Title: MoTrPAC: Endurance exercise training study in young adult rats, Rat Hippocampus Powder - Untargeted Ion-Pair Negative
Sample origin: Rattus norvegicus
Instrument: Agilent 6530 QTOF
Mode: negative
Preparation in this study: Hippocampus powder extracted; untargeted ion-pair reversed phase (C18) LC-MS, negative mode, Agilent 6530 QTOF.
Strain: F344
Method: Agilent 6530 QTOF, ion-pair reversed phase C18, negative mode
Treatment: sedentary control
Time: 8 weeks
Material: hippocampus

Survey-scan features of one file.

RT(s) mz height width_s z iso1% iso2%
480 1082.061 2.4e3 5 - - -
480 983.926 2.2e3 5 - - -
480 749.041 2.0e3 4 - - -
480 338.966 1.8e3 5 - - -
480 1126.035 1.8e3 7 - - -
480 461.946 1.8e3 4 - - -
480 535.012 1.2e3 5 - - -
480 817.998 1.2e3 5 - - -
481 1080.587 2.6e3 4 - - -
481 384.006 2.3e3 5 - - -
481 1134.046 1.9e3 5 - - -
481 1140.019 1.3e3 5 - - -
481 1148.021 1.3e3 4 - - -
481 348.062 1.2e3 5 - - -
481 1095.559 1.1e3 4 - - -
481 78.955 1.0e3 7 - - -
482 918.040 1.6e3 10 - - -
482 1120.049 1.1e3 5 - - -
483 713.106 1.4e3 6 - - -
484 1139.101 3.1e3 5 1 42 -
484 769.071 3.0e3 6 1 46 -
484 1148.099 1.9e3 4 1 53 -
484 1124.092 1.5e3 5 - - -
484 1102.643 1.4e3 4 - - -
484 1154.108 1.4e3 5 - - -
484 728.116 1.2e3 5 - - -
484 827.050 1.2e3 5 - - -
484 852.037 1.2e3 7 - - -
484 446.966 1.2e3 4 - - -
484 1056.115 1.0e3 5 - - -
484 785.038 9.9e2 5 - - -
485 817.058 4.4e3 6 1 30 -
485 848.036 1.9e3 6 - - -
485 466.035 1.8e3 7 - - -
485 1126.114 1.7e3 5 1 37 -
485 811.041 1.6e3 4 - - -
485 461.977 1.4e3 6 - - -
485 1196.079 1.3e3 6 - - -
485 939.070 1.2e3 6 - - -
485 469.013 1.2e3 6 - - -
485 955.972 1.1e3 7 - - -
485 845.065 1.0e3 10 - - -
486 911.029 1.3e3 7 - - -
486 755.066 1.1e3 4 - - -
487 917.051 1.5e3 5 - - -
487 902.030 1.0e3 6 - - -
497 130.944 1.6e3 15 - - -
497 134.048 1.5e3 6 - - -
497 505.000 1.4e3 23 - - -
497 587.003 1.0e3 20 - - -
499 982.017 1.4e3 50 - - -
499 958.321 1.0e3 8 - - -
500 61.989 4.5e3 15 - - -
500 59.015 1.2e3 20 - - -
502 658.260 1.1e3 9 1 45 -
502 422.997 1.0e3 10 - - -
505 463.012 1.6e3 18 - - -
508 1087.151 1.5e3 14 - - -
508 263.023 1.4e3 7 - - -
509 1059.157 4.0e3 9 - - -
509 429.062 3.7e3 15 - - -
509 1096.103 3.6e3 12 1 42 -
509 888.632 3.4e3 11 - - -
509 1056.185 3.4e3 12 1 44 -
509 516.053 3.3e3 10 - - -
509 1074.159 3.0e3 5 - - -
509 63.294 2.4e3 9 - - -
509 1081.643 2.4e3 4 - - -
509 1080.138 2.2e3 12 - - -
509 797.104 2.2e3 15 - - -
509 670.093 2.0e3 13 - - -
509 63.616 1.8e3 8 - - -
509 1077.182 1.5e3 10 - - -
509 907.608 1.4e3 11 - - -
509 814.074 1.4e3 15 - - -
509 1066.169 1.4e3 10 - - -
509 64.583 1.4e3 9 - - -
509 953.146 1.3e3 14 - - -
509 1074.658 1.3e3 11 - - -
509 505.049 1.3e3 13 - - -
510 61.617 2.8e3 8 - - -
510 885.625 2.5e3 10 - - -
510 102.173 2.4e3 8 - - -
510 89.650 1.9e3 6 - - -
510 100.677 1.9e3 5 - - -
510 749.038 1.6e3 11 - - -
510 104.991 1.4e3 6 - - -
510 64.259 1.4e3 8 - - -
510 63.133 1.2e3 8 - - -
510 83.126 1.2e3 7 - - -
510 149.647 1.1e3 4 - - -
511 60.117 4.0e3 6 - - -
511 59.909 3.9e3 6 - - -
511 60.010 3.8e3 5 - - -
511 61.063 3.7e3 7 - - -
511 60.038 3.6e3 6 - - -
511 59.802 3.5e3 7 - - -
511 61.696 3.2e3 8 - - -
511 79.209 2.9e3 6 - - -
511 61.777 2.7e3 8 - - -
511 59.854 2.7e3 5 - - -
511 80.506 2.6e3 8 - - -
511 100.875 2.3e3 5 - - -
511 80.625 2.3e3 6 - - -
511 62.333 2.3e3 8 - - -
511 78.961 2.2e3 10 - - -
511 89.837 2.1e3 6 - - -
511 100.809 2.1e3 6 - - -
511 80.447 2.0e3 5 - - -
511 447.984 1.9e3 9 - - -
511 96.970 1.7e3 11 - - -
511 102.108 1.6e3 5 - - -
511 443.986 1.5e3 10 - - -
511 91.886 1.5e3 9 - - -
511 51.298 1.5e3 7 - - -
511 75.179 1.5e3 6 - - -
511 89.930 1.4e3 6 - - -
511 61.273 1.4e3 7 - - -
511 61.537 1.4e3 8 - - -
511 90.814 1.4e3 5 - - -
511 125.515 1.4e3 7 - - -
511 107.578 1.3e3 5 - - -
511 90.765 1.3e3 6 - - -
511 106.437 1.3e3 4 - - -
511 80.742 1.2e3 7 - - -
511 60.167 1.2e3 4 - - -
511 62.014 1.2e3 5 - - -
511 108.631 1.1e3 5 - - -
512 59.880 4.3e3 5 - - -
512 1065.170 4.2e3 11 - - -
512 79.267 3.5e3 6 - - -
512 124.245 3.2e3 4 - - -
512 79.328 2.7e3 5 - - -
512 60.065 2.6e3 5 - - -
512 61.010 2.5e3 7 - - -
512 62.279 2.3e3 4 - - -
512 100.743 2.3e3 6 - - -
512 62.226 2.2e3 8 - - -
512 79.387 2.2e3 7 - - -
512 91.795 2.1e3 6 - - -
512 61.221 2.0e3 7 - - -
512 707.136 1.9e3 10 - - -
512 80.684 1.9e3 7 - - -
512 102.240 1.8e3 6 - - -
512 62.385 1.8e3 6 - - -
512 124.178 1.8e3 5 - - -
512 63.506 1.7e3 8 - - -
512 79.442 1.6e3 6 - - -
512 1054.199 1.5e3 8 - - -
512 60.787 1.5e3 5 - - -
512 81.990 1.4e3 7 - - -
512 125.798 1.4e3 5 - - -
512 126.579 1.4e3 6 - - -
512 102.304 1.4e3 4 - - -
512 125.869 1.3e3 6 - - -
512 126.686 1.3e3 5 - - -
512 90.860 1.2e3 5 - - -
512 125.305 1.0e3 5 - - -
513 80.565 3.2e3 6 - - -
513 61.114 3.1e3 7 - - -
513 61.168 2.6e3 6 - - -
513 81.811 2.1e3 9 - - -
513 91.700 2.1e3 7 - - -
513 61.856 1.9e3 8 - - -
513 124.456 1.8e3 5 - - -
513 100.613 1.8e3 6 - - -
513 1060.159 1.5e3 10 - - -
513 60.826 1.4e3 5 - - -
513 61.738 1.3e3 5 - - -
513 103.675 1.2e3 6 - - -
513 145.592 9.9e2 4 - - -
514 63.454 3.8e3 9 - - -
514 1059.657 2.9e3 9 - - -
514 1070.648 2.8e3 10 2 71 -
514 889.135 2.4e3 11 2 62 -
514 63.373 1.8e3 9 - - -
514 81.872 1.8e3 8 - - -
514 83.065 1.7e3 6 - - -
514 81.931 1.5e3 7 - - -
514 466.012 1.4e3 14 - - -
514 53.002 1.4e3 8 - - -
514 93.768 1.4e3 6 - - -
514 795.063 1.3e3 15 - - -
514 63.347 1.3e3 7 - - -
514 52.927 1.3e3 9 - - -
514 103.545 1.3e3 6 - - -
514 445.031 1.3e3 12 - - -
514 1162.085 1.3e3 11 - - -
514 52.854 1.2e3 9 - - -
514 91.841 1.1e3 6 - - -
514 62.493 1.1e3 5 - - -
514 64.746 1.0e3 10 - - -
514 821.000 1.0e3 11 - - -
515 1160.140 3.6e3 8 1 51 -
515 1182.122 3.5e3 7 1 35 -
515 899.625 3.5e3 7 2 87 -
515 1084.646 2.8e3 7 - - -
515 819.085 2.4e3 11 - - -
515 793.044 2.1e3 11 - - -
515 942.112 2.0e3 12 2 79 -
515 792.090 1.9e3 10 - - -
515 410.055 1.8e3 6 - - -
515 65.234 1.8e3 8 - - -
515 67.033 1.6e3 9 - - -
515 1092.130 1.4e3 6 2 93 -
515 66.868 1.4e3 9 - - -
515 65.151 1.3e3 11 - - -
515 54.575 1.2e3 10 - - -
515 51.375 1.1e3 8 - - -
515 83.359 1.1e3 7 - - -
515 809.060 1.1e3 12 - - -
515 83.305 1.1e3 7 - - -
516 606.085 4.2e3 8 1 20 -
516 1081.140 3.5e3 11 1 41 -
516 731.078 3.0e3 11 1 38 -
516 368.038 3.0e3 13 - - -
516 461.997 2.2e3 13 - - -
516 896.617 2.1e3 11 2 66 -
516 1098.102 2.0e3 12 - - -
516 453.016 1.9e3 11 - - -
516 507.022 1.8e3 7 - - -
516 718.107 1.4e3 11 - - -
516 430.065 1.0e3 14 - - -
517 813.073 4.2e3 14 - - -
517 709.119 4.0e3 12 - - -
517 504.046 3.7e3 14 - - -
517 794.060 3.2e3 15 - - -
517 1163.105 2.7e3 9 1 56 -
517 1106.126 2.7e3 10 1 47 -
517 586.048 1.5e3 5 - - -
517 614.047 1.3e3 11 - - -
517 509.994 1.1e3 6 - - -
518 526.029 3.7e3 9 - - -
518 532.045 3.6e3 11 1 27 -
518 513.037 3.6e3 13 1 34 -
518 915.109 2.5e3 4 1 35 -
518 816.047 2.4e3 12 1 39 -
518 608.031 2.4e3 8 - - -
518 835.058 2.1e3 11 - - -
518 1185.091 1.9e3 6 1 65 -
518 568.045 1.7e3 5 - - -
518 1118.082 1.5e3 15 - - -
518 822.059 1.4e3 8 - - -
518 884.284 1.4e3 7 - - -
518 600.988 1.2e3 22 - - -
518 653.139 1.2e3 6 - - -
518 1198.087 1.1e3 6 - - -
519 516.012 4.0e3 10 - - -
519 885.055 3.9e3 9 1 28 -
519 1011.311 2.2e3 11 1 48 -
519 535.018 2.2e3 13 1 31 -
519 937.091 1.7e3 6 - - -
519 617.022 1.3e3 6 - - -
519 690.033 1.3e3 8 - - -
520 970.033 2.5e3 6 - - -
520 879.039 1.4e3 10 - - -
520 1096.288 1.0e3 11 1 73 -
521 130.944 2.0e3 11 - - -
524 506.157 1.7e3 6 - - -
524 463.011 1.2e3 21 - - -
525 306.078 1.0e3 8 - - -
527 608.101 1.0e3 6 - - -
536 61.989 4.5e3 27 - - -
537 675.108 2.4e3 5 1 50 -
537 328.046 1.5e3 7 - - -
537 413.024 1.4e3 5 - - -
538 1024.154 2.0e3 5 - - -
539 844.360 3.0e3 11 - - -
539 306.077 3.0e3 6 - - -
539 984.165 2.6e3 4 - - -
539 506.155 2.6e3 6 - - -
539 677.091 2.4e3 10 1 44 -
539 671.078 2.3e3 10 - - -
539 996.173 1.9e3 8 - - -
539 762.068 1.3e3 12 - - -
539 756.053 1.2e3 12 - - -
540 636.128 2.5e3 11 1 41 -
540 961.200 1.8e3 10 - - -
540 974.204 1.5e3 13 1 68 -
540 734.066 1.4e3 14 - - -
540 871.174 1.1e3 9 - - -
541 1101.742 1.7e3 7 2 83 -
541 507.159 1.6e3 5 - - -
541 950.192 1.4e3 9 2 60 -
542 652.171 3.6e3 9 1 31 17
542 445.981 1.2e3 9 - - -
542 482.104 1.1e3 5 - - -
543 731.104 1.8e3 10 - - -
543 928.211 1.8e3 7 1 66 -
543 948.178 1.6e3 8 - - -
543 1090.752 1.5e3 9 2 71 -
543 802.311 1.1e3 10 1 73 -
544 261.073 3.7e3 8 - - -
544 917.208 1.6e3 10 - - -
544 939.203 1.6e3 10 2 92 -
544 773.199 1.5e3 7 - - -
544 845.362 1.4e3 9 1 48 -
544 733.045 1.2e3 5 - - -
544 895.202 1.2e3 7 - - -
544 1112.730 1.0e3 10 2 94 -
545 667.064 2.7e3 11 - - -
545 1007.239 2.4e3 7 1 28 -
545 275.089 2.0e3 7 - - -
545 395.088 1.8e3 5 - - -
545 669.061 1.6e3 9 - - -
545 996.181 1.6e3 6 1 39 -
545 931.204 1.5e3 6 - - -
545 1029.220 1.3e3 6 - - -
545 739.022 1.2e3 8 - - -
545 955.973 1.0e3 9 - - -
546 554.123 4.5e3 6 1 26 -
546 247.058 2.3e3 6 - - -
546 881.191 1.8e3 7 1 45 -
546 661.128 1.0e3 7 - - -
547 903.171 1.2e3 8 - - -
548 1119.235 1.1e3 6 - - -
548 1097.252 1.0e3 4 - - -
549 117.020 3.7e3 9 - - -
549 485.102 3.0e3 8 - - -
550 1038.022 3.8e3 6 1 24 -
550 1170.203 1.2e3 6 - - -
550 391.019 1.1e3 4 - - -
551 866.141 2.5e3 8 1 30 -
551 279.009 1.6e3 6 - - -
552 1033.214 2.9e3 6 1 52 -
552 304.062 2.1e3 7 - - -
553 1076.153 1.3e3 5 - - -
553 564.063 1.3e3 9 - - -
553 747.102 1.2e3 7 - - -
553 958.140 1.1e3 4 1 71 -
553 748.114 1.0e3 4 - - -
553 579.074 1.0e3 7 - - -
553 981.125 1.0e3 6 - - -
554 654.082 3.9e3 4 - - -
554 632.100 3.8e3 5 - - -
554 865.119 3.2e3 5 - - -
554 1055.196 3.1e3 7 1 33 -
554 421.065 2.9e3 5 - - -
554 887.099 2.8e3 4 - - -
554 768.130 2.2e3 4 - - -
554 769.088 2.1e3 5 - - -
554 843.136 2.0e3 5 - - -
554 1077.177 2.0e3 7 - - -
554 557.091 2.0e3 8 - - -
554 676.065 1.9e3 4 - - -
554 1098.135 1.4e3 4 - - -
554 769.122 1.4e3 7 - - -
554 909.084 1.3e3 4 - - -
554 1099.155 1.2e3 7 1 38 -
554 443.046 1.2e3 5 - - -
554 1002.109 1.1e3 5 - - -
555 1035.212 3.2e3 5 1 52 -
555 236.024 2.5e3 6 - - -
555 790.110 1.4e3 6 - - -
556 868.141 4.0e3 4 - - -
556 1079.175 3.8e3 5 1 46 -
556 1101.157 1.4e3 5 - - -
556 862.124 1.1e3 6 - - -
557 1048.122 3.2e3 4 - - -
557 322.045 2.2e3 5 - - -
557 931.134 2.1e3 5 - - -
557 720.102 2.0e3 5 - - -
557 960.202 2.0e3 4 1 44 -
557 717.124 1.8e3 5 - - -
557 953.116 1.7e3 5 - - -
557 1026.138 1.5e3 4 - - -
557 648.033 1.3e3 4 - - -
557 783.096 1.2e3 6 - - -
558 820.047 2.4e3 4 - - -
558 711.108 1.4e3 6 - - -
558 642.021 1.4e3 4 - - -
558 951.131 1.1e3 6 - - -
558 973.115 1.1e3 4 - - -
559 672.007 3.9e3 4 - - -
559 1177.199 1.7e3 11 1 39 -
560 1197.050 1.8e3 9 1 56 -
560 934.095 1.4e3 7 - - -
560 663.016 1.1e3 4 - - -
561 839.090 1.2e3 14 - - -
561 1169.056 1.2e3 5 - - -
561 1054.020 1.2e3 4 - - -
562 981.086 3.2e3 10 1 41 -
562 778.045 2.3e3 8 - - -
562 664.972 2.2e3 5 - - -
562 330.045 2.2e3 4 - - -
562 823.083 1.6e3 9 - - -
562 726.035 1.2e3 11 - - -
562 800.031 1.2e3 8 - - -
562 810.167 1.0e3 5 1 52 -
563 912.112 1.5e3 11 1 47 -
563 841.060 1.2e3 8 1 58 -
564 837.040 1.2e3 10 1 35 -
565 819.072 2.9e3 9 - - -
565 224.024 1.2e3 4 - - -
566 994.119 2.3e3 8 1 51 -
566 1038.080 1.9e3 11 - - -
566 1016.100 1.9e3 9 1 65 -
566 732.066 1.9e3 7 - - -
566 975.114 1.8e3 11 - - -
566 1142.116 1.0e3 6 - - -
